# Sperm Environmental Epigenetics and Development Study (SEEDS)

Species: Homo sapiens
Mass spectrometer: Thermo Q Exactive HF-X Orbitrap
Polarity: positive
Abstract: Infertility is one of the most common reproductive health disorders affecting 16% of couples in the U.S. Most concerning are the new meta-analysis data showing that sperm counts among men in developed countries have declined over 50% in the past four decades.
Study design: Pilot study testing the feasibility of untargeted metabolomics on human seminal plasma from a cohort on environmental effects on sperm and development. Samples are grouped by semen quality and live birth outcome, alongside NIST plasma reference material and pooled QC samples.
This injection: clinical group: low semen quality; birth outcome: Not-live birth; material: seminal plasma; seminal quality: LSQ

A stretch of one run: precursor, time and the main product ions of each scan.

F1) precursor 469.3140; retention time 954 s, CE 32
52.143 | 3
52.149 | 1
80.948 | 1
469.314 | 100

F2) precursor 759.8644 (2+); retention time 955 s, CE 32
405.875 | 11
435.921 | 11
439.915 | 27
453.928 | 11
584.901 | 9
596.898 | 18
598.891 | 100
599.891 | 31
757.865 | 21
920.835 | 11

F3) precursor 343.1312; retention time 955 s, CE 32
51.031 | 2
79.895 | 2
80.947 | 4
136.897 | 2
139.002 | 2
240.231 | 7
283.262 | 13
284.266 | 4
294.958 | 5
343.129 | 100

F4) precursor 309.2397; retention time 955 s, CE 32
72.937 | 49
190.873 | 43
191.880 | 20
206.869 | 36
208.883 | 100
221.156 | 18
224.880 | 21
236.879 | 22
262.894 | 33
294.957 | 36

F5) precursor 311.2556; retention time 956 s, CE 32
57.070 | 2
69.070 | 2
80.948 | 4
81.070 | 1
95.086 | 2
135.045 | 2
161.098 | 4
225.045 | 2
279.111 | 2
311.251 | 100

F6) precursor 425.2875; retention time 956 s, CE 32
365.194 | 2
425.291 | 100

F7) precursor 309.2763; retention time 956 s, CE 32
72.937 | 10
80.948 | 7
190.874 | 11
191.881 | 4
206.868 | 8
208.884 | 26
218.869 | 4
262.894 | 7
294.957 | 9
309.276 | 100

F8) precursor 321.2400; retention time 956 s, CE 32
80.948 | 46
177.004 | 43
188.875 | 41
192.999 | 60
204.873 | 99
206.889 | 89
220.872 | 86
222.884 | 99
289.173 | 94
306.941 | 100

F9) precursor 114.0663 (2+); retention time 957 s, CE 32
51.940 | 15
68.049 | 14
69.070 | 39
79.054 | 39
82.029 | 43
86.060 | 14
86.071 | 14
96.081 | 42
97.064 | 17
114.067 | 100

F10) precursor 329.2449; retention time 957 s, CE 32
63.896 | 1
80.948 | 5
82.945 | 3
98.984 | 45
163.007 | 2
174.991 | 7
176.992 | 3
208.886 | 3
300.950 | 3
329.247 | 100

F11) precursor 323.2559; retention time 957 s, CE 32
72.937 | 26
80.948 | 16
84.937 | 23
190.873 | 43
206.868 | 22
208.884 | 100
218.866 | 28
220.884 | 19
224.879 | 18
308.935 | 69

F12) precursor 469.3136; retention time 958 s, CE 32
80.948 | 8
455.321 | 4
455.888 | 5
469.316 | 100
